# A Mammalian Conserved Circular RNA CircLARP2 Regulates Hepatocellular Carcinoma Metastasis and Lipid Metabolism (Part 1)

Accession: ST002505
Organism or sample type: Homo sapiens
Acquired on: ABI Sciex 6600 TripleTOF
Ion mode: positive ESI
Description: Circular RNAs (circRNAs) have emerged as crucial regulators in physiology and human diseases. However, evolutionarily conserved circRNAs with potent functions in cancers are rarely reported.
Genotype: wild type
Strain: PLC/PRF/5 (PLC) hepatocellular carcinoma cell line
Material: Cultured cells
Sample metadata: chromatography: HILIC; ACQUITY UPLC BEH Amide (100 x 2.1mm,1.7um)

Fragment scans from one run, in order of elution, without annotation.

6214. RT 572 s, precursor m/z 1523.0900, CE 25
mass,Intensity
184.073,100
732.553,8
733.556,7
185.076,7
791.576,5

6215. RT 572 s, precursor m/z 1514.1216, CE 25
mass,Intensity
184.073,100
782.567,11
732.552,10
86.097,4

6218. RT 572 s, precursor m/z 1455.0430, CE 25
mass,Intensity
184.073,100
733.556,12
732.553,12
185.076,9

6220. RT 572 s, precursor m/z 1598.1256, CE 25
mass,Intensity
184.073,100
808.583,12
790.572,8

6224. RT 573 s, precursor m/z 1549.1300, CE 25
mass,Intensity
184.073,100
758.568,7
759.571,7
185.077,6
791.576,5
790.572,5

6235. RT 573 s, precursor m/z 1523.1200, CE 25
mass,Intensity
184.073,100
732.553,7
185.076,6
733.556,6
791.577,6
790.573,5

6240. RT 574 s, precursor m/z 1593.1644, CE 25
mass,Intensity
184.073,100
185.076,6
835.602,6
758.568,6
759.571,6
834.599,6

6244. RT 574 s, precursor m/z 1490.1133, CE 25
mass,Intensity
184.073,100
758.567,13
732.552,13
1490.113,4

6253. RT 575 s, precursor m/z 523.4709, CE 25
mass,Intensity
523.468,100
95.086,22
85.102,15
109.101,15
211.205,13
81.070,12
83.086,9
123.117,9
97.101,8
184.073,8
239.236,8
111.117,5
137.132,4
104.107,4
185.076,2
151.148,1
99.117,1
221.225,1
125.132,1
265.270,1
105.110,1
505.346,1
505.505,1
193.194,1

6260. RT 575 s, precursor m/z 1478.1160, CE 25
mass,Intensity
184.073,100
758.568,11
720.552,11

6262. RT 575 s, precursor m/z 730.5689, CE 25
mass,Intensity
184.073,100

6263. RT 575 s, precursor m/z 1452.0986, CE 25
mass,Intensity
184.073,100
732.553,12
720.552,12
1452.097,5

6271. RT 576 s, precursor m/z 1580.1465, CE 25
mass,Intensity
184.073,100
790.572,21
86.097,4

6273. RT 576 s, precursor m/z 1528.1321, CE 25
mass,Intensity
184.073,100
86.097,6
808.583,6
720.552,5
1528.130,5

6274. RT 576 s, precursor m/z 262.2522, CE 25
mass,Intensity
262.252,100
82.066,2

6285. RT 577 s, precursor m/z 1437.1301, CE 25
mass,Intensity
184.073,100
732.552,10
705.588,5

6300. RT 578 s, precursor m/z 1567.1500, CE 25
mass,Intensity
184.073,100
185.076,6
809.587,6
758.568,6
808.583,5
759.571,5

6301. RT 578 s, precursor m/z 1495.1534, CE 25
mass,Intensity
184.073,100
790.572,9
705.589,5

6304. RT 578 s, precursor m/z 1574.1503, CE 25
mass,Intensity
184.073,100
816.588,10
758.567,9

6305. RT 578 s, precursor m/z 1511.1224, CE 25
mass,Intensity
184.073,100
720.552,7
791.575,7
185.077,6
790.573,5
721.558,5
86.097,4

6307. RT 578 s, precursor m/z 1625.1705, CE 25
mass,Intensity
184.073,100
185.076,6
86.097,4

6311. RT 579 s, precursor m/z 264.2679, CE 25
mass,Intensity
264.268,100
82.065,1

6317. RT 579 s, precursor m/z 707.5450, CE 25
mass,Intensity
184.073,100
185.076,27
186.077,12

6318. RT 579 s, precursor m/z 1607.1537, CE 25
mass,Intensity
184.073,100
185.076,6
790.573,6
817.592,6
816.588,5
791.576,5
86.097,4

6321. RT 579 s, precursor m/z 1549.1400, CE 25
mass,Intensity
184.073,100
185.076,6
758.568,5
791.576,5
759.571,5
790.573,5

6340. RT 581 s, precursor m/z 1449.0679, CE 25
mass,Intensity
184.073,100
759.571,13
758.568,12
185.076,7

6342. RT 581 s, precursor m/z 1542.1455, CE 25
mass,Intensity
184.073,100
784.583,13
758.568,13
1542.145,4

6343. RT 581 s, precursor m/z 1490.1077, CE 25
mass,Intensity
184.073,100
758.567,10
732.552,10

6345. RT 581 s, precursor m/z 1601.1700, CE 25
mass,Intensity
184.073,100
185.076,6
817.591,6
784.584,6
816.588,6
785.587,5
86.097,4

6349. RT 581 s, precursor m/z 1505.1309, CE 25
mass,Intensity
184.073,100
185.076,7
758.567,5
759.571,5
746.568,5
747.571,5
1505.131,4

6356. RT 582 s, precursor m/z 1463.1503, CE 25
mass,Intensity
184.073,100
758.568,11
705.588,5

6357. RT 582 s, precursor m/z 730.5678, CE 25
mass,Intensity
184.073,100

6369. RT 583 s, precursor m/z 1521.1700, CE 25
mass,Intensity
184.073,100
816.589,6
185.076,6
86.097,4

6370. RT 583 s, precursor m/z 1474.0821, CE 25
mass,Intensity
184.073,100
784.584,14
690.542,5

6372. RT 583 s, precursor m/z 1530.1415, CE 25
mass,Intensity
184.073,100
784.583,10
746.568,10
1530.143,4

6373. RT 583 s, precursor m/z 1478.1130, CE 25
mass,Intensity
184.073,100
549.487,13
758.567,6
720.552,6
1478.112,4
746.568,4
732.552,4

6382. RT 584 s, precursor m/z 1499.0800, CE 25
mass,Intensity
184.073,100
759.571,10
758.568,10
185.076,7

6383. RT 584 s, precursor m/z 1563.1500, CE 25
mass,Intensity
184.073,100
185.076,6
817.592,5
86.097,4
746.567,4
816.587,4

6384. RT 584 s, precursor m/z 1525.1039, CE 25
mass,Intensity
184.073,100
785.587,8
784.584,7
185.076,7

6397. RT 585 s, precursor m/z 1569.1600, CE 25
mass,Intensity
184.073,100
784.583,13
785.587,13
185.076,6
